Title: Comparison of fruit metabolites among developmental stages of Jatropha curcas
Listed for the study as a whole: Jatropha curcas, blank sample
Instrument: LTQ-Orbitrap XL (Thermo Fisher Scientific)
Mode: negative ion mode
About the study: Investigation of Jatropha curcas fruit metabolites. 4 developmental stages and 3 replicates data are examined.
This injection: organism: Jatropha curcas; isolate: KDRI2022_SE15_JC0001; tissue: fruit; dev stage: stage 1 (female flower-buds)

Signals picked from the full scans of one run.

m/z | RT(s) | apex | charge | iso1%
729.378 | 2785 | 1.7e5 | 1 | 44
571.287 | 2786 | 1.8e5 | 1 | 31
537.326 | 2791 | 1.6e5 | 1 | 32
449.311 | 2800 | 3.6e5 | - | -
623.274 | 2800 | 3.3e5 | - | -
1450.793 | 2800 | 1.5e5 | 1 | 41
594.961 | 2805 | 2.0e5 | - | -
801.462 | 2827 | 1.4e5 | - | -
564.329 | 2834 | 3.6e5 | - | -
435.250 | 2839 | 2.1e5 | - | -
618.320 | 2846 | 1.9e5 | 1 | 40
489.180 | 2848 | 1.9e5 | 1 | 26
223.206 | 2848 | 1.7e5 | - | -
911.790 | 2850 | 1.9e5 | 1 | 69
941.530 | 2850 | 1.5e5 | 1 | 58
387.230 | 2857 | 1.6e5 | 1 | 21
752.414 | 2869 | 1.7e5 | - | -
439.282 | 2871 | 5.3e5 | - | -
780.328 | 2876 | 4.4e5 | 1 | 49
432.222 | 2878 | 6.5e5 | 1 | 10
935.513 | 2880 | 1.9e5 | 1 | 62
1261.545 | 2880 | 1.7e5 | 1 | 70
1011.633 | 2889 | 1.4e5 | - | -
1115.859 | 2890 | 1.6e5 | - | -
208.063 | 2892 | 2.1e5 | - | -
625.271 | 2894 | 2.5e5 | - | -
992.687 | 2896 | 1.7e5 | - | -
441.279 | 2906 | 2.0e5 | - | -
295.227 | 2917 | 5.2e5 | 1 | 14
1141.493 | 2917 | 2.1e5 | - | -
849.520 | 2919 | 1.6e5 | 1 | 59
605.404 | 2919 | 1.4e5 | - | -
953.746 | 2924 | 2.3e5 | - | -
1385.609 | 2927 | 2.2e5 | 1 | 76
992.685 | 2934 | 1.7e5 | - | -
847.526 | 2957 | 1.5e5 | 1 | 49
951.751 | 2959 | 1.7e5 | 1 | 51
919.518 | 2973 | 1.9e5 | 1 | 70
953.746 | 2978 | 2.3e5 | 1 | 65
1141.494 | 2978 | 2.0e5 | - | -
